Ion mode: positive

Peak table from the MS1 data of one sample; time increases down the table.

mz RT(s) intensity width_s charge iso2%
111.513 357 5.1e0 4 - -
1029.654 358 5.1e0 4 - -
1287.581 358 8.1e0 4 - -
687.180 359 8.1e0 4 - -
184.986 359 6.5e0 3 - -
1293.152 359 6.1e0 5 - -
156.961 359 1.5e1 4 - -
149.956 359 1.0e1 7 - -
143.036 359 7.7e0 11 - -
115.965 360 2.0e1 17 - -
112.956 361 1.2e1 6 - -
113.017 361 5.1e0 3 - -
158.000 361 2.3e1 7 - -
110.017 361 2.2e1 9 - -
139.987 362 1.1e1 5 - -
699.184 363 4.9e1 4 - -
111.981 363 3.1e1 7 - -
141.961 365 5.0e1 40 - -
659.187 365 4.4e1 3 - -
241.892 365 1.0e1 7 - -
158.004 365 3.1e1 7 - -
112.017 366 2.9e1 8 - -
660.198 366 1.1e1 2 - -
113.014 366 5.1e0 3 - -
130.005 367 1.7e1 4 - -
159.967 367 1.3e1 5 - -
142.962 367 6.1e0 4 - -
169.982 368 1.4e1 3 - -
171.990 369 1.3e1 3 - -
112.014 369 3.2e1 2 - -
112.957 369 1.4e1 8 - -
100.508 369 1.4e1 8 - -
145.929 370 1.8e1 11 - -
143.036 371 9.1e0 5 - -
156.973 372 1.3e1 5 - -
143.043 372 7.1e0 7 - -
158.001 372 3.3e1 6 - -
114.967 373 1.2e1 6 - -
143.961 373 9.8e0 8 - -
169.979 373 2.2e1 10 - -
159.966 374 1.5e1 3 - -
154.994 374 2.1e1 6 - -
111.518 374 1.3e1 9 - -
177.055 374 9.1e0 3 - -
159.970 376 1.4e1 4 - -
112.014 377 2.6e1 5 - -
116.979 377 8.7e0 5 - -
689.210 377 3.3e1 4 - -
165.981 377 5.1e0 5 - -
130.007 378 1.8e1 11 - -
112.964 378 1.5e1 6 - -
158.005 378 3.0e1 8 - -
139.988 380 1.2e1 9 - -
114.971 380 9.1e0 3 - -
143.963 381 8.1e0 4 - -
111.985 381 2.6e1 15 - -
669.177 381 2.5e1 3 - -
131.973 381 6.1e0 8 - -
117.960 382 8.1e0 5 - -
149.954 383 9.1e0 4 - -
875.155 384 1.0e1 5 - -
115.965 384 2.0e1 10 - -
806.694 384 1.0e1 3 - -
779.232 385 2.0e1 4 - -
171.996 385 1.8e1 6 - -
241.879 385 1.0e1 5 - -
195.917 385 4.1e0 5 - -
159.967 386 1.5e1 4 - -
177.055 386 2.2e1 2 - -
176.967 386 1.1e1 5 - -
325.097 386 6.6e0 4 - -
141.960 388 5.1e1 17 - -
171.990 388 1.2e1 4 - -
102.015 388 2.2e1 16 - -
112.958 388 1.5e1 5 - -
201.017 389 8.1e0 4 - -
182.974 389 1.5e1 6 - -
419.095 390 2.6e1 5 - -
140.991 391 8.5e0 4 - -
117.932 391 6.2e0 2 - -
130.004 392 1.5e1 4 - -
171.143 392 7.1e0 3 - -
137.980 392 7.1e0 3 - -
186.956 393 5.1e1 6 - -
154.991 393 1.9e1 11 - -
143.040 393 1.1e1 6 - -
115.968 393 1.7e1 4 - -
159.968 393 1.6e1 4 - -
139.988 394 1.6e1 5 - -
130.008 395 1.9e1 8 - -
102.086 395 5.1e0 6 - -
145.952 395 8.1e0 3 - -
127.964 396 5.1e0 4 - -
158.004 396 3.9e1 14 - -
111.985 396 2.4e1 18 - -
145.929 396 1.8e1 3 - -
169.974 396 1.6e1 5 - -
157.999 397 2.8e1 5 - -
184.984 397 1.4e1 9 - -
126.956 397 5.1e0 4 - -
